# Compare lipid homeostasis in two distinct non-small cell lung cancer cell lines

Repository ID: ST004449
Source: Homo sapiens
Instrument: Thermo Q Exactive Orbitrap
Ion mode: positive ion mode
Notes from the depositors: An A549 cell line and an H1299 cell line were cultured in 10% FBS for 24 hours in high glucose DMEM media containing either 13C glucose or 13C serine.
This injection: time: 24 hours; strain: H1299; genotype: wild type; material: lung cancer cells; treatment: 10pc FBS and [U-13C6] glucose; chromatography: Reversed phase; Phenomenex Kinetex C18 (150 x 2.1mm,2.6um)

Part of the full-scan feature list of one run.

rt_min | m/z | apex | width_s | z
12.83 | 628.6271 | 9.5e5 | 5 | -
12.83 | 887.5624 | 9.4e5 | 7 | 1
12.83 | 874.6097 | 8.3e5 | 5 | 1
12.83 | 627.6237 | 7.8e5 | 5 | -
12.83 | 895.6503 | 7.5e5 | 5 | 1
12.83 | 899.6640 | 6.6e5 | 5 | -
12.83 | 741.5162 | 6.6e5 | 6 | -
12.83 | 893.6435 | 5.8e5 | 5 | -
12.83 | 894.6469 | 5.6e5 | 5 | -
12.83 | 631.6371 | 5.6e5 | 5 | -
12.83 | 721.5483 | 5.5e5 | 5 | -
12.83 | 891.6364 | 4.6e5 | 4 | -
12.83 | 664.4913 | 3.8e5 | 6 | -
12.83 | 902.6111 | 3.8e5 | 7 | -
12.83 | 674.2918 | 3.3e5 | 16 | -
12.83 | 896.5915 | 3.2e5 | 6 | 1
12.83 | 636.6539 | 3.2e5 | 4 | -
12.83 | 671.2814 | 2.4e5 | 7 | -
12.84 | 890.5702 | 9.5e5 | 6 | -
12.84 | 788.5224 | 7.8e5 | 7 | 1
12.84 | 892.6402 | 4.5e5 | 4 | -
12.84 | 901.6702 | 4.3e5 | 4 | -
12.84 | 751.5490 | 2.6e5 | 5 | -
12.84 | 680.3118 | 2.4e5 | 4 | -
12.84 | 721.4993 | 2.4e5 | 4 | -
12.85 | 731.6914 | 1.7e6 | 8 | 1
12.85 | 641.3026 | 9.6e5 | 5 | 1
12.85 | 798.6447 | 9.3e5 | 6 | -
12.85 | 892.5776 | 5.8e5 | 5 | 1
12.85 | 634.6473 | 4.7e5 | 6 | -
12.85 | 633.6442 | 4.3e5 | 5 | -
12.85 | 890.6338 | 3.7e5 | 3 | -
12.85 | 900.6036 | 3.6e5 | 6 | -
12.85 | 901.6073 | 3.5e5 | 5 | -
12.85 | 886.6499 | 2.8e5 | 4 | -
12.85 | 714.5068 | 2.8e5 | 10 | -
12.85 | 744.2806 | 2.7e5 | 3 | -
12.86 | 1052.7093 | 5.0e5 | 4 | 1
12.86 | 847.6285 | 3.1e5 | 5 | -
12.86 | 900.6671 | 2.8e5 | 4 | -
12.86 | 903.6163 | 2.8e5 | 5 | -
12.87 | 737.6402 | 1.2e6 | 6 | -
12.87 | 702.5065 | 7.6e5 | 6 | 1
12.87 | 760.6282 | 6.9e5 | 5 | 1
12.87 | 898.5977 | 3.6e5 | 6 | -
12.87 | 695.5325 | 3.5e5 | 10 | -
12.87 | 535.3661 | 3.0e5 | 17 | -
12.87 | 681.5538 | 2.6e5 | 4 | -
12.87 | 696.4962 | 1.2e6 | 4 | 1
12.87 | 1108.0706 | 6.7e5 | 3 | 1
12.87 | 864.2658 | 6.6e5 | 4 | -
12.87 | 865.2667 | 6.3e5 | 4 | 1
12.87 | 799.6485 | 6.1e5 | 8 | 1
12.87 | 601.6000 | 6.0e5 | 5 | 1
12.87 | 764.5584 | 5.4e5 | 4 | -
12.87 | 722.5526 | 4.4e5 | 4 | -
12.87 | 926.8169 | 3.8e5 | 15 | -
12.87 | 737.6167 | 3.8e5 | 4 | -
12.87 | 848.6328 | 3.4e5 | 6 | -
12.87 | 530.5328 | 3.4e5 | 5 | -
12.87 | 601.4859 | 3.3e5 | 8 | -
12.87 | 733.6984 | 3.2e5 | 5 | -
12.87 | 846.6254 | 3.0e5 | 6 | -
12.87 | 877.8049 | 2.9e5 | 9 | -
12.87 | 937.6385 | 2.8e5 | 6 | -
12.87 | 1070.7709 | 2.4e5 | 4 | -
12.88 | 837.5952 | 1.7e6 | 5 | 1
12.88 | 822.6219 | 9.5e5 | 4 | -
12.88 | 507.5263 | 8.8e5 | 4 | -
12.88 | 678.5430 | 7.8e5 | 5 | 1
12.88 | 915.5956 | 7.1e5 | 6 | -
12.88 | 536.5032 | 6.6e5 | 4 | 1
12.88 | 517.4464 | 5.2e5 | 7 | -
12.88 | 564.5232 | 4.5e5 | 4 | -
12.88 | 855.7405 | 4.3e5 | 6 | 1
12.88 | 581.5031 | 3.9e5 | 3 | -
12.88 | 672.6230 | 3.5e5 | 5 | -
12.88 | 933.6256 | 3.5e5 | 6 | -
12.88 | 845.6215 | 3.3e5 | 4 | -
12.88 | 849.6355 | 3.1e5 | 7 | -
12.88 | 546.5364 | 2.8e5 | 4 | -
12.88 | 842.6106 | 2.6e5 | 2 | -
12.89 | 819.6126 | 2.1e6 | 4 | 1
12.89 | 821.5791 | 2.0e6 | 5 | 1
12.89 | 655.5654 | 1.9e6 | 6 | 1
12.89 | 818.6090 | 1.3e6 | 5 | -
12.89 | 518.4929 | 1.2e6 | 4 | 1
12.89 | 793.6062 | 1.2e6 | 5 | -
12.89 | 823.6251 | 1.1e6 | 5 | -
12.89 | 883.5926 | 9.4e5 | 4 | 1
12.89 | 528.5261 | 6.2e5 | 3 | 1
12.89 | 668.6091 | 5.2e5 | 6 | 1
12.89 | 1581.1148 | 5.2e5 | 5 | -
12.89 | 692.5224 | 4.0e5 | 10 | -
12.89 | 531.5363 | 3.1e5 | 4 | -
12.89 | 714.5425 | 2.9e5 | 4 | -
12.90 | 807.6152 | 1.9e6 | 7 | -
12.90 | 658.5753 | 1.8e6 | 5 | 1
12.90 | 817.6055 | 1.6e6 | 5 | -
12.90 | 816.6017 | 1.4e6 | 4 | -
